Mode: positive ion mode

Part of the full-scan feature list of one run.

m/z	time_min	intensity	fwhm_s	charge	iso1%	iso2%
538.428	2.61	1.0e4	3	-	-	-
678.924	2.61	9.9e3	3	-	-	-
661.343	2.61	9.2e3	3	-	-	-
791.910	2.61	8.3e3	3	3	118	-
753.594	2.61	8.0e3	3	-	-	-
578.051	2.61	7.6e3	2	-	-	-
792.411	2.61	7.1e3	2	-	-	-
709.648	2.61	6.2e3	3	1	39	-
594.310	2.61	6.1e3	3	-	-	-
578.800	2.61	5.9e3	3	-	-	-
704.699	2.61	5.9e3	2	3	123	-
679.494	2.61	5.8e3	3	-	-	-
950.489	2.61	5.8e3	2	-	-	-
529.530	2.61	5.6e3	2	-	-	-
925.276	2.61	5.5e3	2	-	-	-
710.508	2.61	5.4e3	3	-	-	-
621.569	2.61	5.3e3	3	-	-	-
932.265	2.61	5.3e3	2	-	-	-
752.990	2.61	5.2e3	3	1	54	-
753.795	2.61	4.9e3	2	-	-	-
932.065	2.61	4.8e3	2	1	28	-
538.140	2.61	4.8e3	3	-	-	-
932.667	2.61	4.0e3	2	-	-	-
538.856	2.61	3.4e3	2	-	-	-
666.345	2.61	3.3e3	3	-	-	-
941.489	2.61	3.0e3	3	-	-	-
950.089	2.61	3.0e3	3	-	-	-
838.415	2.61	2.7e3	3	3	117	-
634.323	2.61	2.7e3	3	-	-	-
679.640	2.61	2.7e3	3	-	-	-
710.078	2.61	2.1e4	2	-	-	-
709.935	2.61	2.1e4	2	-	-	-
578.430	2.61	1.9e4	3	-	-	-
828.088	2.61	1.9e4	2	-	-	-
710.221	2.61	1.7e4	2	-	-	-
528.776	2.61	1.7e4	2	2	77	-
709.791	2.61	1.6e4	2	-	-	-
578.553	2.61	1.4e4	2	-	-	-
679.211	2.61	1.3e4	2	-	-	-
827.921	2.61	1.3e4	3	3	125	-
